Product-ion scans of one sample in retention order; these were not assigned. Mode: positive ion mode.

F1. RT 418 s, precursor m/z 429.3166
#ProductMz  INTENSITY
99.0762  7
105.0681  8
121.0669  8
131.0844  9
143.0833  11
162.0658  7
170.9879  9
179.1061  9
182.1100  8
189.0919  8
193.0788  8
205.0832  12
208.1071  11
216.1484  8
226.1314  9
226.9481  11
237.1206  10
283.1654  8
284.0201  8
318.1672  8
344.1320  9
366.2843  9
367.2867  8
368.2411  8
378.1264  8
383.2984  10
386.3214  8
393.2739  8
395.2942  9
400.7645  8
412.2932  7
413.3027  15
414.2928  8
427.2554  10
427.3444  9
429.3155  100

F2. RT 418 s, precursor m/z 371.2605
#ProductMz  INTENSITY
121.0952  23
123.0745  26
133.0968  27
175.1404  20
176.9838  20
179.1751  23
187.0555  27
201.0864  25
223.0913  23
229.1038  25
259.0312  19
268.9068  19
270.3087  22
280.0187  34
293.1487  25
300.1729  24
301.1842  27
304.1899  22
317.6805  36
318.8914  18
322.1733  30
324.2886  20
344.9849  28
345.7469  21
350.1688  26
351.0371  18
352.3249  23
353.3256  27
355.0800  27
366.7677  29
368.2905  20
368.6646  18
369.1042  19
369.2617  100
369.3788  21

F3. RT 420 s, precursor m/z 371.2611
#ProductMz  INTENSITY
148.1184  14
196.2357  12
203.0412  15
226.9546  12
227.1280  13
231.9109  10
239.0825  17
241.0407  11
241.0716  14
241.1922  12
257.1540  12
270.2464  12
283.0742  13
293.2097  14
305.1624  12
325.1773  11
327.0752  18
327.1831  15
327.2119  14
337.3159  16
341.1688  13
346.4019  12
351.2717  10
369.1114  14
369.2610  100
369.3808  11

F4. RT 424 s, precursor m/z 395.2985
#ProductMz  INTENSITY
131.0132  41
133.1015  31
159.1095  30
171.0789  42
175.1011  36
195.1207  100
196.9952  33
200.1478  35
211.1472  33
212.1984  30
217.1355  42
225.1714  31
240.8867  33
241.1525  30
264.2340  37
265.2023  32
266.1724  38
267.2060  39
271.1475  40
291.2334  38
293.0501  58
317.2765  40
323.2248  65
327.2306  35
338.1652  40
341.2541  33
352.3028  34
353.3159  40
369.3072  69
371.2068  32
377.3286  31
379.2960  49
380.3083  38
393.2130  36
393.3003  37
393.3318  40

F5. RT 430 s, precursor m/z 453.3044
#ProductMz  INTENSITY
107.0851  50
137.0524  39
177.0236  42
177.1136  39
178.1695  36
187.1454  37
188.0587  51
190.1224  42
225.1235  38
332.1671  45
336.2534  39
345.2327  40
346.2356  59
347.2326  54
351.2722  40
352.1867  44
358.9197  52
360.8832  43
376.1854  47
379.2890  42
389.1544  37
390.2979  38
392.2744  39
395.2932  43
399.3386  47
401.2661  40
414.3169  38
415.3056  44
418.0114  59
419.7264  64
433.3405  47
437.3023  44
439.3316  43
449.8739  43
451.1329  38
451.2846  100

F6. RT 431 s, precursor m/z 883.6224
#ProductMz  INTENSITY
156.0015  5
165.9681  7
213.1300  5
225.0876  5
225.1593  8
294.8859  7
321.1816  6
323.1637  5
327.1512  6
374.2192  7
383.1546  5
384.9606  5
385.3512  5
418.1579  5
434.2359  6
435.2814  6
435.2932  6
437.2910  5
438.8604  5
441.2779  8
453.2977  100
454.2984  53
455.3093  22
456.3161  19
461.7936  7
471.3071  18
472.3126  5
494.3207  9
498.3232  7
581.3171  7
596.3618  6
618.6976  5
666.0178  6
677.9882  7
727.1718  6
802.9517  6

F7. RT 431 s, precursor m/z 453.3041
#ProductMz  INTENSITY
136.1192  42
181.0954  43
201.1367  42
210.0489  34
215.0165  34
221.1300  42
235.1408  33
261.1878  40
266.1650  39
273.1890  34
312.1942  48
314.6820  44
316.1455  43
327.8419  37
343.2229  37
349.2895  38
365.9020  50
376.1459  47
381.1071  34
384.3234  35
386.2494  45
390.7689  38
395.1524  40
395.3092  60
399.2501  43
401.7915  42
409.8387  35
415.2153  42
428.2128  35
434.2597  48
435.2802  100
436.2903  47
442.2766  46
442.7707  43
451.2888  90
451.7830  45

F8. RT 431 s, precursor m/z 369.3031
#ProductMz  INTENSITY
109.0920  36
133.0987  33
149.0207  32
165.0864  41
169.0977  43
192.0368  39
202.0325  50
208.2212  33
210.1413  42
249.2518  29
257.1504  40
267.1010  37
273.2219  31
280.1846  40
297.2619  32
307.0773  37
315.1801  40
327.1575  45
327.1899  29
340.1838  51
346.1681  50
349.2858  47
351.2974  43
352.2082  29
352.2867  36
367.2167  35
367.2812  100

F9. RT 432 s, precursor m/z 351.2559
#ProductMz  INTENSITY
96.0853  11
115.0291  16
121.0949  10
127.0517  14
143.0844  14
151.0945  26
175.1426  12
183.2122  10
193.0808  12
208.0632  15
210.1817  12
219.0954  13
221.1271  16
222.9451  13
223.1681  12
241.1579  10
259.1299  14
270.9107  10
272.8831  11
283.1915  11
286.8773  12
294.2497  15
303.1625  13
332.2896  14
333.2990  100
334.2957  23
335.3011  14
349.1734  39
349.2337  22
349.2912  22

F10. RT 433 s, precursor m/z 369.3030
#ProductMz  INTENSITY
122.0539  18
138.0487  18
141.1198  15
158.1188  21
207.1139  15
223.0253  20
227.1821  19
238.1720  18
239.1129  23
269.8436  19
270.2459  15
288.7175  23
288.9272  19
291.1848  18
293.1990  21
295.0388  17
302.1825  15
325.2126  17
327.1574  20
328.1527  15
329.1967  18
333.2844  19
334.2697  25
335.1110  24
338.3323  15
348.0926  16
349.1703  18
365.0001  23
367.1594  16
367.2224  17
367.2823  100

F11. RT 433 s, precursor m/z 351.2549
#ProductMz  INTENSITY
89.0564  19
104.8576  15
105.0676  18
119.0838  18
133.0885  12
151.0954  35
152.0979  20
175.0872  13
181.1489  12
215.1069  12
227.1306  17
232.8936  16
235.2034  18
240.2283  14
242.1076  16
249.1920  12
266.2364  14
274.1207  14
291.6877  12
301.1972  16
302.8818  12
309.0965  12
315.2542  15
319.0504  14
320.9018  15
325.1839  17
331.0679  20
332.8885  17
333.2662  16
333.2976  74
334.2985  49
335.3039  14
335.8583  15
345.9532  12
349.1782  100
349.2856  17

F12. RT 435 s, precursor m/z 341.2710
#ProductMz  INTENSITY
134.9746  23
143.0870  32
152.0760  25
174.8980  26
175.1429  22
187.0907  26
205.1910  23
214.1246  26
221.1481  24
227.1375  27
228.1075  25
228.1435  29
229.1066  25
245.0996  29
254.9341  24
258.9092  37
261.0884  36
263.1120  35
275.1173  33
285.1677  29
292.1235  32
294.1784  22
295.1282  30
298.0624  25
300.1450  33
316.9781  21
319.1185  22
323.1776  32
324.3272  21
327.1543  35
339.1917  100
339.2881  23

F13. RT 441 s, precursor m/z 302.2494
#ProductMz  INTENSITY
137.1339  64
139.1481  78
149.0259  72
185.1007  69
188.0941  100
197.0286  79
197.1320  63
198.1029  63
199.8745  64
205.1256  61
212.1605  58
214.9178  54
215.1104  74
222.1855  60
227.8793  54
233.0583  60
242.1145  90
243.1314  63
254.2484  68
287.2085  51
292.1782  51
295.1593  61
299.1909  56
300.0867  60
300.3228  67

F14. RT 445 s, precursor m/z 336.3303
#ProductMz  INTENSITY
105.0696  9
109.0979  15
110.1057  10
118.0739  8
119.0806  10
123.1171  9
126.1023  9
133.0965  12
135.1193  9
140.1121  9
142.1195  8
149.1269  14
161.1240  13
163.1551  10
165.1636  9
167.0850  9
175.1454  13
189.1576  13
191.1773  13
207.2060  10
219.2084  10
221.2208  15
224.2025  10
226.2105  10
227.2154  9
231.2081  8
240.2275  8
249.2179  8
250.2270  8
254.2384  22
276.9326  9
277.2893  9
301.2865  38
302.2892  12
319.2959  100
320.3014  15

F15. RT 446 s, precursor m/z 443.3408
#ProductMz  INTENSITY
121.0994  100
137.1243  69
151.0346  69
163.1108  71
202.1232  64
231.0265  97
231.0810  78
244.1811  63
249.1043  75
252.0944  85
253.1985  80
255.0483  64
285.1944  69
285.2179  71
305.2035  61
305.9102  66
315.1979  71
324.2338  63
376.1847  86
376.3189  76
377.3162  61
381.2550  66
387.2788  75
402.1942  58
405.3143  68
409.3475  68
418.2874  86
423.3202  73
425.3413  76
429.3877  92
433.2361  76
435.7337  68
441.2896  78
441.3228  61

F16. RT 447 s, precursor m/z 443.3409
#ProductMz  INTENSITY
107.0872  45
137.1317  38
141.0542  65
141.0896  38
143.0802  41
158.0919  44
163.1469  41
179.0687  44
192.9322  38
195.1141  49
239.1815  35
241.1185  39
253.1961  41
276.1919  35
277.0990  44
282.9007  39
287.1582  49
291.1146  43
305.2082  42
321.1705  48
330.8519  44
340.1409  46
341.1548  37
343.1982  57
345.2404  40
354.2556  42
356.2252  40
376.3093  100
377.3157  25
383.6967  35
394.2957  47
402.3716  40
417.0682  42
425.3236  39
427.2633  37
427.3827  51

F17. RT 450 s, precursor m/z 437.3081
#ProductMz  INTENSITY
145.1063  11
173.1261  7
182.0724  8
218.9166  7
245.1532  8
270.0736  9
288.9250  9
293.1865  8
301.2195  9
318.0499  7
318.2097  8
327.1997  14
339.2496  8
355.2830  8
359.2290  9
361.2883  12
369.2963  12
370.3140  9
371.1648  8
379.1953  12
379.2915  16
389.2177  8
397.1584  11
400.3341  8
401.1833  8
405.8447  8
409.1474  8
411.0055  7
412.8476  9
417.3082  9
419.3477  8
420.3877  7
423.0609  8
435.2075  9
435.2761  8
437.3018  100

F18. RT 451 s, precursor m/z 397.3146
#ProductMz  INTENSITY
108.0782  25
111.1161  31
119.0865  34
133.0982  28
142.0702  25
169.1004  27
173.0940  54
175.1122  25
181.1068  34
183.1129  26
185.1288  25
189.1195  34
190.1720  28
195.1170  39
196.1285  27
197.1295  45
249.1638  67
250.1723  26
251.1449  25
251.1707  36
252.1853  27
292.2195  39
295.2397  36
336.6811  31
339.2717  25
351.3017  28
352.3142  27
360.2526  26
362.2742  27
362.3409  52
363.2947  26
377.1710  27
379.3000  100
380.3051  68
391.7941  32
395.2952  33

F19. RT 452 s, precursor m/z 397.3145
#ProductMz  INTENSITY
109.0964  34
111.1155  61
149.1304  34
155.0885  47
157.0997  76
169.0800  34
171.1178  40
178.1375  41
183.0672  38
196.9420  46
197.1319  34
199.1211  34
203.1832  33
205.1969  50
221.1294  36
225.1593  73
227.1318  32
236.1618  32
243.2059  33
261.0790  34
264.8651  35
267.1667  50
291.2162  37
301.2567  37
323.1994  35
323.2674  38
333.0710  38
356.9389  32
361.2887  56
367.3244  33
367.6678  42
374.7969  32
378.2767  43
379.2959  100
380.2970  35
381.9049  33

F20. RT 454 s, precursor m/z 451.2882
#ProductMz  INTENSITY
111.1139  8
143.0824  6
152.0762  6
181.0610  7
186.0985  7
211.0660  9
215.1746  8
223.0407  8
235.1626  8
242.1485  6
263.2382  8
281.1088  9
316.1780  6
322.2518  7
354.0791  6
373.1686  7
378.6794  9
379.6987  7
382.2083  10
382.2978  7
384.2851  6
396.1509  7
404.8702  6
411.2833  6
413.2474  7
413.3010  9
422.7573  9
431.3075  10
432.3158  7
432.9758  7
433.3237  8
435.2650  8
438.3057  6
448.2709  7
449.2744  10
451.2822  100

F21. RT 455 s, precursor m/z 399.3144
#ProductMz  INTENSITY
121.0623  22
123.1148  25
131.0859  29
133.1017  19
135.0488  23
137.1269  20
142.0818  22
143.0847  22
147.0788  25
147.1174  22
157.0947  19
161.0960  17
173.0938  48
177.1268  18
193.0591  20
197.1330  29
201.1230  49
215.1483  23
225.1622  33
230.1292  21
238.1726  25
239.1504  19
243.1717  21
254.1721  21
267.1699  19
281.1822  19
287.2865  27
325.2637  18
333.1544  18
351.2646  38
359.2439  20
369.3284  22
379.2941  100
380.2990  31
381.3045  29
397.3085  70

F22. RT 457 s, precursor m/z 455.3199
#ProductMz  INTENSITY
145.0965  37
220.1608  27
228.1438  31
233.1494  33
244.9098  25
250.9300  27
257.0489  28
260.1440  27
266.1494  35
269.2169  37
272.9265  30
292.1952  27
302.1625  26
315.9162  34
335.1556  35
338.2673  27
341.8864  32
361.2935  20
362.2948  25
363.1477  28
369.2227  28
392.8618  30
408.2696  26
415.8126  26
419.0048  35
423.2322  32
427.1723  39
429.2193  27
434.2939  40
435.2775  29
436.2736  25
437.2938  29
452.2975  27
453.2151  36
453.2785  56
453.2967  100

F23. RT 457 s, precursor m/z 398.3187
#ProductMz  INTENSITY
107.0838  11
109.0970  18
111.1135  16
119.0841  11
121.0995  15
139.0712  9
143.0839  16
145.1031  13
169.1023  17
173.0935  23
183.1142  10
199.1107  12
211.1466  10
213.1645  16
215.1746  9
223.1483  9
225.1234  9
225.1609  15
231.1358  14
237.1661  9
239.1800  11
251.1756  16
253.1514  10
269.1879  12
269.2241  14
341.2826  11
351.2697  28
351.2999  23
352.2767  10
352.3057  13
361.2829  16
362.2890  13
369.3118  14
379.2980  100
380.3018  48
381.3064  9

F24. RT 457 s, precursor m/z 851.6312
#ProductMz  INTENSITY
121.1039  4
177.0871  5
201.0694  6
283.2352  5
288.9246  7
289.1784  5
313.2720  5
341.1912  4
341.2317  6
379.2979  8
381.3217  5
387.4208  6
395.8539  4
398.3090  4
399.7801  4
414.8553  5
415.3265  5
437.3011  100
438.3052  33
438.3517  6
439.3063  11
440.3030  5
455.3153  8
456.3044  4
479.3439  5
480.3293  5
481.3200  6
501.2821  5
504.4601  6
582.3444  6
613.0466  4
627.9900  5
636.9701  5
840.5494  4
848.4331  5
849.5408  4

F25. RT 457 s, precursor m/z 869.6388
#ProductMz  INTENSITY
437.3005  100
438.3043  29
439.3135  11
455.3106  27
456.3170  9
478.3232  5

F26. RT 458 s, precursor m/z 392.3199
#ProductMz  INTENSITY
108.0388  4
109.0497  4
122.0557  5
123.0656  5
136.0703  6
137.0793  6
150.0853  8
164.1034  7
165.1112  6
177.1206  4
178.1175  10
192.1348  12
194.1153  4
195.1249  6
220.1650  23
221.1737  100
222.1791  20
236.1600  29
237.1644  6
238.1758  16
249.2036  6
250.1772  36
251.1791  14
276.1909  9
290.2059  15
374.2997  61
375.3061  22
390.2703  4

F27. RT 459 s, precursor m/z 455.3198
#ProductMz  INTENSITY
139.1129  29
145.1013  34
149.1013  35
168.9869  30
170.0649  28
205.1427  27
207.1575  25
211.1499  27
259.2202  27
265.1956  30
266.1396  36
280.1519  31
284.1451  27
287.1208  33
299.1393  36
303.1632  28
314.2698  29
315.1596  36
325.1741  27
327.1907  25
330.1568  28
331.1558  31
335.2504  33
341.1607  34
375.2941  31
387.1662  27
410.2668  28
416.3242  27
417.2832  25
426.2843  26
426.3130  38
427.2917  26
435.2609  60
437.2772  28
450.2877  34
453.2965  100

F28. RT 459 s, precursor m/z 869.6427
#ProductMz  INTENSITY
392.3170  5
437.3007  100
438.3029  39
439.2672  4
439.3065  9
455.3098  33
456.3173  8
478.3329  6

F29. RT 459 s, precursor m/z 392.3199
#ProductMz  INTENSITY
122.0556  4
136.0704  7
138.0490  5
150.0851  8
151.0932  9
164.1007  9
177.1209  8
178.1164  13
180.0961  5
192.1352  16
195.1195  9
206.1485  7
220.1653  30
221.1728  100
222.1780  23
236.1602  30
236.1912  5
237.1605  7
238.1747  18
248.1618  7
250.1758  42
251.1798  10
253.1640  4
261.1678  5
262.1762  47
263.1787  4
264.1879  5
276.1932  9
290.2079  19
291.2103  5
317.2876  5
374.3019  77
375.3041  30
376.3072  6
377.2939  4
390.2969  12

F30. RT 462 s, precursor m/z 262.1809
#ProductMz  INTENSITY
107.0910  79
137.1338  58
179.9618  80
180.0874  71
187.1044  94
200.9282  73
208.0751  62
219.1003  68
233.1737  59
254.1467  100

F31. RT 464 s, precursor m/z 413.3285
#ProductMz  INTENSITY
107.0840  36
143.0872  24
157.1023  22
161.1319  23
173.0945  21
181.0959  22
185.1305  23
191.1033  22
191.1749  21
199.1483  26
231.1510  23
239.1782  24
241.1647  24
253.1610  22
285.1859  31
286.1403  23
297.2616  35
302.2532  23
305.2532  22
321.2773  22
333.1473  22
337.2834  29
340.2581  27
341.2862  36
347.1919  21
351.2685  23
351.3008  43
356.9653  26
369.3150  61
375.2788  24
388.1931  25
388.2239  22
395.2908  50
397.3045  100
411.2915  39
411.3050  23

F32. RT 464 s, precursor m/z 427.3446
#ProductMz  INTENSITY
111.1119  75
121.0974  78
132.0883  63
133.0968  82
143.0896  94
151.0789  75
175.0193  72
175.1431  66
177.1269  58
181.0959  58
185.1332  71
187.0256  71
197.0063  75
267.1570  74
273.0943  89
284.3150  68
285.1782  66
304.9472  66
317.1818  62
320.2043  63
347.2029  86
347.2512  86
348.2422  75
349.2011  77
364.9669  63
387.3152  86
391.2619  97
395.7115  100
397.6699  91
411.2886  62
413.2786  98
417.2996  80
420.4240  69
425.1987  68
425.2658  85
425.3157  98

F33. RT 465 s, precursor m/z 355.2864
#ProductMz  INTENSITY
109.0965  9
128.1447  8
132.0449  8
141.1486  7
142.1545  13
143.1610  9
157.1720  9
177.1640  8
193.1532  9
197.1767  11
198.1870  9
207.0257  10
210.1822  9
212.1982  10
240.1920  8
247.2172  8
266.9066  8
271.0916  20
272.0953  25
274.9196  9
288.9177  17
291.6784  9
310.8671  10
311.1198  9
317.1718  9
318.2872  8
325.2136  8
331.3007  9
332.9003  8
335.1885  9
335.2961  17
336.2920  9
341.1840  11
344.2607  9
353.1716  56
353.3000  100

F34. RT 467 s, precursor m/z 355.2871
#ProductMz  INTENSITY
100.0810  10
107.0850  25
122.1069  12
127.1125  11
133.0025  13
133.1013  12
137.0965  10
144.0553  11
149.0040  12
152.1129  13
161.1368  12
164.1422  11
174.1250  11
176.1518  21
195.1720  12
210.1839  14
211.1883  24
216.1830  11
224.1955  11
229.1760  11
264.0913  13
267.1583  12
269.2462  11
271.0900  56
272.0945  13
273.1001  11
278.2660  11
288.8669  11
289.2899  12
313.2903  11
333.2125  11
335.2963  24
336.2974  20
353.1696  100
353.2630  18
353.3022  85

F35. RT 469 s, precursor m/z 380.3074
#ProductMz  INTENSITY
87.8791  31
127.0317  34
145.0978  42
161.1267  38
170.1038  30
172.0172  43
173.1336  38
180.0927  45
183.1129  37
187.0554  34
187.1087  45
189.1191  38
191.0977  36
195.1251  46
196.1131  35
211.1440  37
213.1385  34
267.1642  67
269.2266  35
279.0601  33
284.1369  36
285.1666  31
291.0225  38
305.2077  32
317.2370  33
335.3158  33
337.2986  38
337.8610  35
341.2057  34
359.2325  35
361.2850  100
362.2908  50
363.2917  65
378.2881  46
378.3307  36
380.3021  30

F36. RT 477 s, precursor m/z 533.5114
#ProductMz  INTENSITY
142.8279  5
177.0210  7
211.0894  7
217.1530  6
229.0829  6
256.2583  6
277.1825  5
278.2445  100
278.7414  6
279.2038  6
279.2489  17
280.1748  7
280.2520  12
286.1707  6
315.2870  6
319.2776  7
325.2179  4
339.1174  6
353.1625  6
371.1991  6
451.1584  5
453.2960  5
469.8311  5
473.3192  6
487.2775  5
493.2932  7
531.3668  6

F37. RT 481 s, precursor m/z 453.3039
#ProductMz  INTENSITY
113.0991  67
137.1339  46
155.0979  57
180.9833  63
200.9565  55
215.1513  47
219.0253  45
237.1692  53
247.1201  67
277.2179  70
289.2122  55
341.1816  42
343.2293  65
347.8559  43
350.2060  44
355.1774  47
372.1005  47
373.1687  57
383.3221  65
398.3369  54
404.7061  83
412.1032  48
415.2568  52
416.0968  65
416.2755  49
417.2710  46
421.3508  60
432.2514  63
432.7647  67
432.8268  45
433.2617  45
434.2759  74
435.2858  47
441.7880  52
450.8115  100
451.3104  85

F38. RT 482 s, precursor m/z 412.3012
#ProductMz  INTENSITY
117.0663  7
133.1020  7
175.1404  5
177.0447  7
183.1183  5
187.1045  5
195.1111  6
202.1235  5
203.1095  7
207.1116  6
227.1828  7
229.1490  6
242.1764  6
249.1769  8
253.1578  6
255.1632  6
271.2062  5
283.1582  5
284.0901  6
285.1851  9
285.2520  7
289.8015  6
304.1795  6
337.2614  6
347.1898  7
349.1787  5
353.2819  6
368.1221  7
370.3097  5
376.3179  100
377.3195  22
395.2874  11
397.3093  11
397.3398  9
398.2951  7
404.4419  5

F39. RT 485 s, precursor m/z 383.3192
#ProductMz  INTENSITY
131.0860  10
135.1182  6
141.0682  6
157.0937  7
159.1128  6
165.0693  6
167.0416  6
167.0854  5
177.1693  5
180.0928  5
181.0985  6
183.1138  12
185.0628  6
195.1113  8
197.1364  6
209.1346  16
211.1442  9
223.1491  6
224.1531  6
225.1623  12
236.1572  6
250.1726  13
252.1763  6
259.2427  7
261.2528  6
269.1861  8
283.8856  6
285.2517  5
307.2525  6
311.8751  5
313.2122  6
323.7544  5
352.6800  5
363.3026  100
364.3075  28
381.3123  40

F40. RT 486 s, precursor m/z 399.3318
#ProductMz  INTENSITY
121.0631  5
133.0997  8
139.0720  7
145.0973  9
147.1123  6
157.0993  9
159.1144  15
171.1141  10
173.0905  7
173.1301  5
185.1272  5
189.1603  6
197.1329  11
199.1456  6
201.1626  8
205.1927  8
211.1459  7
223.1428  10
225.1631  7
229.1929  8
243.2089  6
253.1918  6
255.1702  6
269.1895  12
271.2388  23
297.2261  6
323.2704  10
353.3163  16
354.3237  10
363.3016  16
364.3067  10
371.3292  14
372.3322  7
381.3143  100
382.3132  27
383.3205  5

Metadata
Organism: Cyanobacteria
MS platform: maXis
Preparation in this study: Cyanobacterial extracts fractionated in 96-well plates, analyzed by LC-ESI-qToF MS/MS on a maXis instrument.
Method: LC-ESI-qToF MS/MS, maXis
Data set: Cyanobacteria
Repository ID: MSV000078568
